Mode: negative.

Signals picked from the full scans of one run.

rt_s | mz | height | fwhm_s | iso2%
88 | 254.081 | 1.5e2 | 8 | -
88 | 143.048 | 9.2e1 | 8 | -
88 | 695.121 | 8.7e1 | 6 | -
88 | 210.090 | 8.6e1 | 8 | -
88 | 128.037 | 7.7e1 | 9 | -
88 | 651.114 | 7.0e1 | 5 | -
89 | 272.091 | 2.3e2 | 8 | -
89 | 288.070 | 8.9e1 | 8 | -
89 | 1056.147 | 7.8e1 | 8 | -
90 | 748.036 | 1.8e2 | 8 | -
90 | 1084.170 | 3.1e2 | 9 | 36
91 | 540.054 | 3.1e2 | 6 | -
92 | 1051.151 | 1.1e2 | 7 | -
94 | 801.028 | 7.1e1 | 8 | -
97 | 486.953 | 7.0e1 | 3 | -
97 | 436.046 | 1.9e2 | 8 | -
98 | 361.031 | 8.1e1 | 3 | -
101 | 755.018 | 1.3e2 | 10 | -
101 | 361.036 | 1.1e2 | 4 | -
101 | 769.049 | 7.8e1 | 12 | -
101 | 359.032 | 6.8e2 | 12 | -
101 | 360.027 | 6.0e2 | 13 | -
102 | 358.018 | 2.4e3 | 25 | -
102 | 785.028 | 4.5e2 | 15 | 35
102 | 771.021 | 8.2e1 | 4 | -
102 | 799.989 | 2.3e2 | 9 | -
102 | 1190.051 | 1.5e2 | 7 | -
102 | 1189.041 | 1.1e2 | 6 | -
102 | 747.068 | 7.6e1 | 9 | -
103 | 1222.046 | 1.4e2 | 5 | -
103 | 274.994 | 9.3e1 | 9 | -
103 | 486.956 | 7.3e1 | 7 | -
104 | 801.031 | 1.6e2 | 3 | -
104 | 259.016 | 1.5e2 | 11 | -
104 | 1191.039 | 1.0e2 | 8 | -
104 | 538.915 | 7.0e1 | 3 | -
104 | 388.016 | 3.4e3 | 26 | -
104 | 829.996 | 3.8e2 | 6 | 25
104 | 388.634 | 2.7e2 | 3 | -
104 | 391.047 | 2.5e2 | 18 | -
104 | 467.995 | 1.9e2 | 7 | -
104 | 799.058 | 1.6e2 | 7 | -
104 | 332.014 | 1.1e2 | 9 | -
105 | 389.041 | 1.6e3 | 22 | -
105 | 390.038 | 1.4e3 | 22 | -
105 | 815.037 | 7.3e2 | 11 | 34
105 | 388.510 | 4.5e2 | 4 | -
105 | 388.340 | 2.5e2 | 3 | -
105 | 777.083 | 1.9e2 | 5 | 26
105 | 1219.050 | 1.8e2 | 5 | 84
105 | 392.039 | 1.0e2 | 17 | -
110 | 330.120 | 9.8e1 | 4 | -
111 | 402.057 | 1.1e2 | 5 | -
112 | 763.212 | 2.3e2 | 3 | -
113 | 765.235 | 8.0e1 | 4 | -
114 | 611.141 | 4.3e2 | 4 | 14
114 | 513.146 | 1.1e2 | 6 | -
118 | 763.214 | 1.8e2 | 4 | -
118 | 515.161 | 1.5e2 | 4 | -
121 | 450.055 | 1.3e3 | 4 | 19
121 | 647.207 | 1.7e2 | 5 | -
123 | 685.181 | 9.7e1 | 4 | -
127 | 402.048 | 1.8e3 | 4 | -
127 | 403.060 | 3.7e2 | 4 | -
127 | 404.055 | 3.0e2 | 5 | -
128 | 392.016 | 7.8e1 | 5 | -
131 | 340.127 | 1.1e2 | 3 | -
136 | 371.998 | 3.7e3 | 4 | -
136 | 783.047 | 5.9e2 | 5 | -
136 | 769.055 | 4.6e2 | 5 | 24
136 | 718.047 | 2.7e2 | 5 | 22
137 | 798.002 | 1.5e3 | 5 | 26
137 | 1118.143 | 1.7e2 | 3 | -
137 | 895.974 | 1.6e2 | 5 | 48
137 | 534.099 | 1.2e2 | 4 | -
137 | 790.151 | 9.3e1 | 3 | -
137 | 1515.168 | 8.8e1 | 3 | 54
137 | 292.089 | 7.3e1 | 5 | -
138 | 373.026 | 3.3e3 | 2 | -
138 | 374.030 | 3.1e3 | 3 | -
138 | 372.636 | 2.9e3 | 3 | -
138 | 372.485 | 2.9e3 | 2 | -
138 | 745.090 | 2.1e3 | 3 | 28
138 | 452.001 | 2.1e3 | 3 | 16
138 | 1172.062 | 1.6e3 | 4 | 56
138 | 1171.060 | 1.2e3 | 4 | -
138 | 372.893 | 5.8e2 | 3 | -
138 | 259.014 | 5.1e2 | 4 | -
138 | 130.035 | 4.8e2 | 3 | -
138 | 825.052 | 4.6e2 | 3 | -
138 | 373.267 | 4.4e2 | 3 | -
138 | 665.135 | 4.2e2 | 3 | 23
138 | 767.072 | 3.9e2 | 5 | -
138 | 373.615 | 3.3e2 | 2 | -
138 | 274.991 | 2.9e2 | 4 | -
138 | 374.605 | 2.7e2 | 3 | -
138 | 241.005 | 2.1e2 | 3 | -
138 | 1142.102 | 2.0e2 | 4 | -
138 | 373.828 | 1.9e2 | 3 | -
138 | 373.434 | 1.7e2 | 3 | -
138 | 195.036 | 1.5e2 | 4 | -
138 | 827.051 | 1.5e2 | 2 | -
138 | 877.964 | 1.5e2 | 4 | -
138 | 1170.067 | 1.2e2 | 4 | -
138 | 1156.097 | 1.1e2 | 4 | -
138 | 227.026 | 1.1e2 | 5 | -
138 | 796.012 | 1.0e2 | 5 | -
138 | 878.956 | 1.0e2 | 5 | -
138 | 209.994 | 8.7e1 | 4 | -
138 | 749.085 | 8.0e1 | 3 | -
138 | 373.668 | 8.0e1 | 3 | -
138 | 1252.013 | 7.3e1 | 3 | -
138 | 801.005 | 2.0e2 | 6 | -
138 | 1545.115 | 9.2e1 | 4 | -
138 | 194.017 | 7.1e1 | 4 | -
139 | 1282.222 | 2.9e2 | 3 | 46
139 | 248.850 | 7.9e1 | 6 | -
139 | 909.163 | 3.6e2 | 3 | -
139 | 911.167 | 9.5e1 | 3 | -
140 | 470.963 | 2.3e2 | 4 | 14
140 | 536.112 | 1.9e2 | 3 | -
142 | 538.129 | 7.9e1 | 5 | -
143 | 418.085 | 2.5e2 | 3 | -
144 | 464.068 | 1.9e3 | 3 | 21
145 | 224.056 | 4.7e2 | 3 | -
145 | 163.041 | 1.1e2 | 2 | -
146 | 208.065 | 9.3e1 | 3 | -
146 | 619.068 | 7.9e1 | 4 | -
147 | 342.097 | 5.6e2 | 3 | -
147 | 736.101 | 5.1e2 | 2 | 28
147 | 343.094 | 2.9e2 | 3 | -
147 | 707.149 | 1.2e2 | 3 | -
147 | 395.010 | 1.2e2 | 4 | -
147 | 683.193 | 1.1e2 | 3 | -
147 | 357.090 | 1.9e2 | 3 | -
147 | 349.025 | 1.1e2 | 4 | -
148 | 303.073 | 1.4e2 | 3 | -
151 | 309.121 | 3.2e2 | 3 | -
153 | 374.058 | 3.1e2 | 3 | -
155 | 406.031 | 8.1e1 | 4 | -
155 | 477.028 | 1.1e2 | 4 | -
156 | 479.042 | 1.3e2 | 4 | -
159 | 341.092 | 9.0e1 | 3 | -
160 | 382.102 | 8.6e1 | 3 | -
160 | 315.076 | 1.1e2 | 3 | -
161 | 374.058 | 3.4e2 | 3 | -
161 | 322.096 | 1.4e2 | 3 | -
162 | 450.056 | 4.4e2 | 3 | 21
162 | 466.052 | 2.2e2 | 3 | -
164 | 727.189 | 7.3e1 | 2 | -
164 | 372.047 | 1.1e2 | 3 | -
166 | 138.058 | 7.3e1 | 4 | -
167 | 384.044 | 1.1e2 | 3 | -
170 | 404.007 | 1.0e2 | 2 | -
172 | 482.088 | 1.5e2 | 3 | -
173 | 480.084 | 1.7e3 | 3 | -
173 | 479.084 | 1.7e3 | 3 | -
173 | 577.006 | 3.5e2 | 3 | 19
173 | 481.094 | 3.2e2 | 3 | -
173 | 414.089 | 2.2e2 | 2 | -
177 | 432.100 | 7.8e1 | 3 | -
178 | 727.192 | 2.4e2 | 3 | -
179 | 387.059 | 1.4e3 | 3 | -
179 | 388.058 | 1.1e3 | 4 | -
179 | 484.976 | 2.5e2 | 4 | -
179 | 386.531 | 2.4e2 | 3 | -
179 | 389.066 | 2.2e2 | 4 | -
179 | 826.034 | 2.0e2 | 3 | -
179 | 797.092 | 8.9e1 | 3 | -
179 | 811.073 | 7.3e1 | 2 | -
188 | 420.037 | 2.3e3 | 2 | -
188 | 421.052 | 5.4e2 | 2 | -
188 | 383.103 | 1.1e2 | 3 | -
189 | 436.040 | 6.8e2 | 4 | 20
189 | 422.048 | 5.6e2 | 4 | -
189 | 508.095 | 4.8e2 | 3 | -
189 | 418.083 | 1.6e2 | 2 | -
190 | 323.129 | 1.3e3 | 2 | -
190 | 700.184 | 2.0e2 | 2 | -
190 | 325.144 | 7.3e1 | 3 | -
190 | 377.057 | 7.3e1 | 4 | -
193 | 286.067 | 2.4e2 | 3 | -
193 | 429.985 | 1.3e2 | 4 | -
193 | 153.021 | 9.7e1 | 3 | -
193 | 625.048 | 9.6e1 | 2 | -
193 | 152.012 | 8.2e1 | 2 | -
194 | 285.059 | 1.0e3 | 4 | -
198 | 551.176 | 2.4e2 | 3 | -
198 | 388.071 | 1.3e2 | 4 | -
203 | 1007.191 | 2.0e2 | 2 | -
203 | 592.025 | 1.5e2 | 3 | -
203 | 1030.272 | 1.0e2 | 3 | -
203 | 494.098 | 4.5e3 | 4 | -
203 | 985.213 | 1.4e3 | 3 | 37
203 | 428.105 | 8.1e2 | 3 | 13
203 | 1038.125 | 6.5e2 | 2 | -
203 | 1532.251 | 3.4e2 | 2 | -
203 | 496.114 | 3.2e2 | 3 | -
203 | 1040.131 | 2.7e2 | 3 | -
203 | 1534.246 | 2.0e2 | 2 | -
